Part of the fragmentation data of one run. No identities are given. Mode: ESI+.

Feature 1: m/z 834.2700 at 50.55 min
	183.9773(100)
	446.2908(6)
	627.5752(5)
	649.5692(27)
	747.5299(8)
	773.4706(7)
	774.5577(25)
	775.5673(6)
	815.6304(6)
	816.6307(10)

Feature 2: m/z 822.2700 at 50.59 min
	183.9701(83)
	505.1898(80)
	506.1281(46)
	507.0923(100)
	744.1606(43)
	745.2416(89)
	759.2397(79)
	762.5286(79)
	763.5092(57)
	804.6807(85)

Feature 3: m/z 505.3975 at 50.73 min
	281.0875(47)
	282.0847(32)
	283.0435(51)
	417.0473(26)
	445.1681(17)
	459.3889(23)
	460.2746(53)
	487.4811(100)
	488.3092(25)
	489.1229(14)

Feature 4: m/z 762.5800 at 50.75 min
	120.9658(8)
	164.0078(14)
	184.0726(100)
	185.0763(29)
	186.0770(30)
	187.0805(7)
	599.5013(7)
	621.4830(31)

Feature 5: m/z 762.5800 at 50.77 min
	183.9989(64)
	185.0070(27)
	186.0161(25)
	187.0440(6)
	621.5513(99)
	639.5429(7)
	719.5233(100)
	744.5238(4)

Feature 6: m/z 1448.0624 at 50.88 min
	689.7928(37)
	690.6494(100)
	726.5906(33)
	732.6318(74)
	742.5239(32)
	758.6597(85)
	772.7203(53)
	942.7601(41)
	1388.6260(32)
	1430.1940(64)

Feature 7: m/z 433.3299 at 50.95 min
	85.0857(34)
	127.0628(53)
	141.0750(64)
	148.9774(21)
	275.1092(94)
	289.1005(100)
	293.1251(31)
	307.1689(26)
	320.8893(44)
	322.9043(38)

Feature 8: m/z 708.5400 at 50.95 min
	124.9994(6)
	184.0725(100)
	185.0762(26)
	186.0769(12)

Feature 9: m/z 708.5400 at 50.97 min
	183.9768(100)
	184.9543(32)
	185.9798(13)
	663.4871(8)
	691.5771(4)

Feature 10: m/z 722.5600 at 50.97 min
	184.0726(100)
	185.0762(26)
	186.0769(12)

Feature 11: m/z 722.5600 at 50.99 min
	184.0039(100)
	185.0331(27)
	186.0175(11)
	362.2506(20)
	364.2792(7)
	598.5231(54)
	704.5557(6)

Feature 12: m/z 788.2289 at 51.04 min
	120.9657(13)
	164.0076(24)
	184.0724(100)
	185.0762(14)
	186.0768(10)
	339.2883(6)
	603.5305(7)
	625.5165(12)
	647.4977(53)
	745.4752(5)

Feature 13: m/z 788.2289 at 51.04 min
	183.9917(25)
	185.0504(4)
	355.0967(7)
	371.0756(9)
	445.0721(4)
	603.5624(32)
	647.5344(100)
	665.5339(7)
	744.5604(6)
	745.4845(97)

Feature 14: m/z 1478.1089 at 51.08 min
	720.6276(84)
	734.6267(11)
	758.6519(100)
	772.6476(15)
	903.6782(4)
	941.6951(6)
	1419.2764(4)

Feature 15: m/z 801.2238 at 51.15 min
	184.0424(100)
	414.2867(24)
	659.6125(88)
	660.6071(41)
	741.6063(68)
	742.5923(98)
	743.7191(30)
	757.6504(28)
	782.6688(89)
	783.7725(91)

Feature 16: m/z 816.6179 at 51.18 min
	184.0725(100)
	185.0762(7)
	631.5599(12)
	675.5298(10)

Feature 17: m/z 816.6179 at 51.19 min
	184.0498(9)
	631.6557(79)
	675.7206(51)
	757.7693(4)
	758.6833(100)
	798.7522(8)

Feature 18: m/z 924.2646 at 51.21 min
	341.1256(11)
	355.1237(34)
	371.0474(29)
	429.2060(63)
	445.2353(17)
	642.8077(10)
	887.5447(10)
	888.6586(18)
	889.3613(100)
	906.8066(10)

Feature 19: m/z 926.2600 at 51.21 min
	355.1605(20)
	356.0835(12)
	371.2445(11)
	372.1456(15)
	429.1509(19)
	430.1340(15)
	431.0849(14)
	780.6611(9)
	890.0928(14)
	891.2305(100)

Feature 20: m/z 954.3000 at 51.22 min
	342.1468(32)
	355.0823(90)
	356.2051(31)
	357.1636(28)
	371.1604(43)
	429.1696(98)
	430.3440(72)
	431.1927(100)
	630.8665(33)
	891.1926(86)

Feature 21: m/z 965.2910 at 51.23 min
	391.0944(18)
	478.2461(20)
	595.0333(24)
	605.5068(25)
	705.6954(27)
	754.6996(18)
	782.4427(56)
	883.7240(41)
	905.8844(20)
	947.5498(100)

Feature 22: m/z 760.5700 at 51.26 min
	184.0299(100)
	184.9886(28)
	185.9829(11)
	355.1047(7)
	371.0573(9)

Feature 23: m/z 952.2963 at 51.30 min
	281.0808(8)
	341.0962(13)
	355.0991(42)
	371.2236(24)
	415.1631(8)
	429.1068(100)
	445.2052(18)
	503.2133(9)
	651.2978(9)
	889.1483(32)

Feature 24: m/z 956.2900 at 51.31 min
	343.0069(36)
	357.1012(33)
	374.1686(29)
	429.0731(37)
	430.1779(50)
	431.0712(100)
	432.1480(62)
	447.2099(30)
	892.0981(41)
	893.1832(87)

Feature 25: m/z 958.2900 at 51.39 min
	348.3650(59)
	357.1705(72)
	432.2187(39)
	433.2005(100)
	434.0918(50)
	447.1286(72)
	448.9781(60)
	895.2426(74)
	940.0398(51)
	940.9000(42)

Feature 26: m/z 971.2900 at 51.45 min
	429.4498(19)
	586.7535(39)
	589.5836(20)
	625.5806(23)
	761.4751(20)
	771.6239(39)
	915.9713(15)
	953.6010(100)
	955.1975(93)
	956.0330(23)

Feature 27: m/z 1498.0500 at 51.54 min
	690.6998(22)
	706.6460(35)
	707.7971(46)
	728.6483(48)
	766.5493(30)
	790.7859(20)
	791.6637(43)
	792.5786(100)
	808.6030(32)
	1439.3290(22)

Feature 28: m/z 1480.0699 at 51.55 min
	720.6455(43)
	721.6211(75)
	722.5912(56)
	735.6838(8)
	758.6427(40)
	759.6816(100)
	760.6429(57)
	773.7343(8)
	1172.8557(8)
	1421.2496(12)

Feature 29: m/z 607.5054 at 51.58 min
	225.1511(4)
	265.2122(8)
	267.2607(6)
	279.2531(100)
	309.3103(6)
	495.3355(4)
	551.4846(39)
	589.5735(25)
	590.5582(5)

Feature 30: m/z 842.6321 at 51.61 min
	655.6618(11)
	656.7031(16)
	657.6374(100)
	701.5902(14)
	783.5797(20)
	784.6316(25)

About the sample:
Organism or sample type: Mus musculus
Mass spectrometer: LTQ Orbitrap Velos
Study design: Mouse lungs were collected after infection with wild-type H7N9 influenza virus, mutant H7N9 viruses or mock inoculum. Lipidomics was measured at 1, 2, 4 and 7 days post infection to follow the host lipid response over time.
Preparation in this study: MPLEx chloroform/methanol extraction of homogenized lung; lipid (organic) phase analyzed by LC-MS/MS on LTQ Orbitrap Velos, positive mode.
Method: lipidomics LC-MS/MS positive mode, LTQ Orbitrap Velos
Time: 4 days
Material: lung
Project: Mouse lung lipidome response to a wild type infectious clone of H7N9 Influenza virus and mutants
